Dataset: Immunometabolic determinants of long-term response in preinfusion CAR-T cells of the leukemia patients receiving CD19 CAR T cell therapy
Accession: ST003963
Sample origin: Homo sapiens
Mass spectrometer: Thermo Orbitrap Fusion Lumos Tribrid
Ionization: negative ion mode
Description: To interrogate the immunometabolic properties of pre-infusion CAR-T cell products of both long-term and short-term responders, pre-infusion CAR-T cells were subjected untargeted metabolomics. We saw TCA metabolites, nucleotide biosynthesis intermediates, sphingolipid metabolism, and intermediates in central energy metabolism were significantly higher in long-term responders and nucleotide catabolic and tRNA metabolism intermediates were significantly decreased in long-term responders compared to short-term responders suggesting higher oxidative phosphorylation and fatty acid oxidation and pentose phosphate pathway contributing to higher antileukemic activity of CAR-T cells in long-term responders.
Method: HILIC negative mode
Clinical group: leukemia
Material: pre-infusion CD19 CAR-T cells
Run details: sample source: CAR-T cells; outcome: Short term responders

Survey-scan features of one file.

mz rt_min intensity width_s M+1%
85.0044 9.67 2.7e5 8 -
88.0040 9.67 2.3e5 14 -
128.0354 9.67 2.0e5 6 -
72.9931 9.67 1.3e5 17 -
412.8699 9.67 3.7e4 8 -
78.9606 9.68 3.6e4 23 -
196.9947 9.69 9.4e4 55 -
314.8931 9.69 6.1e4 23 -
280.9083 9.69 5.5e4 25 -
434.8517 9.69 4.0e4 27 -
166.9838 9.69 3.0e4 73 -
114.0197 9.70 1.2e5 4 -
258.9263 9.70 8.6e4 24 -
201.3519 9.70 4.3e4 5 -
239.9823 9.71 4.7e4 18 -
121.0445 9.72 1.5e5 13 -
72.9931 9.72 1.3e5 4 -
179.0381 9.72 9.8e4 9 -
336.9502 9.72 3.6e4 23 -
128.0354 9.73 1.8e5 5 -
91.0302 9.73 1.5e5 13 -
208.9343 9.73 1.2e5 19 -
173.9576 9.73 4.6e4 55 -
116.9286 9.74 2.2e5 55 -
129.0558 9.74 1.7e5 5 -
101.0244 9.74 1.6e5 8 -
202.4728 9.74 7.0e4 21 -
220.9707 9.74 6.5e4 21 -
187.0100 9.74 6.5e4 23 -
240.9788 9.74 4.1e4 19 -
262.9606 9.74 3.5e4 24 -
238.9812 9.75 2.9e5 21 -
178.9602 9.75 2.2e5 21 -
115.0401 9.75 2.0e5 10 -
254.9484 9.75 1.9e5 19 22
298.9190 9.75 8.5e4 25 -
359.0147 9.75 3.9e4 17 -
358.9276 9.75 3.6e4 14 -
284.0302 9.75 3.1e4 27 -
260.9631 9.76 2.4e5 27 -
121.0296 9.76 2.1e5 10 -
116.0255 9.76 1.8e5 11 -
320.9717 9.76 9.6e4 14 30
379.0039 9.76 9.5e4 14 41
231.9783 9.76 8.9e4 140 -
236.9922 9.76 8.1e4 23 -
184.0103 9.76 5.1e4 18 -
402.9749 9.76 4.7e4 14 37
174.9545 9.76 3.8e4 76 -
314.9153 9.76 3.6e4 15 -
180.9577 9.76 3.4e4 16 -
380.9094 9.76 3.1e4 13 -
320.9010 9.76 3.0e4 33 -
154.9474 9.76 1.0e5 65 -
343.0371 9.76 7.7e4 13 33
210.9312 9.76 5.2e4 19 -
273.8910 9.76 4.1e4 24 -
173.0041 9.76 4.1e4 20 -
278.9857 9.76 4.1e4 27 -
119.0170 9.77 2.2e5 53 -
202.0994 9.77 8.6e4 9 -
202.1089 9.77 3.8e4 13 -
129.0558 9.78 1.7e5 4 8
201.6827 9.78 7.1e4 9 -
130.9573 9.78 4.1e4 21 -
365.0315 9.78 2.9e4 28 -
276.9370 9.79 1.5e5 22 15
261.9644 9.79 3.7e4 20 -
283.0285 9.80 1.9e5 24 -
94.9806 9.80 1.3e5 20 -
285.0259 9.80 3.0e4 19 -
202.4764 9.81 5.4e4 7 -
292.9039 9.81 3.1e4 19 -
111.0200 9.82 3.0e5 6 -
101.0244 9.82 1.5e5 8 -
320.9837 9.82 3.0e4 10 -
121.0295 9.83 1.9e5 3 -
179.0381 9.83 8.2e4 8 -
78.9611 9.83 3.0e4 18 -
202.0898 9.84 3.0e5 11 -
201.0347 9.84 3.4e4 9 -
410.9539 9.84 3.1e4 26 -
202.0643 9.85 2.7e5 5 -
95.0251 9.85 1.4e5 12 -
128.0354 9.86 1.8e5 5 -
342.9663 9.86 5.6e4 32 -
111.0088 9.87 1.3e5 2 -
201.6859 9.88 6.0e4 6 -
124.1219 9.90 2.2e5 6 -
202.0550 9.90 8.7e4 4 -
396.8956 9.90 3.0e4 24 -
202.0605 9.92 1.4e5 8 -
336.8750 9.92 3.6e4 19 -
88.0040 9.93 2.2e5 6 -
128.0353 9.94 1.9e5 3 -
96.9725 9.94 4.6e4 5 -
117.0194 9.95 2.7e5 188 -
202.0931 9.95 1.8e5 14 -
73.0295 9.95 1.3e5 52 -
124.1219 9.97 2.1e5 6 -
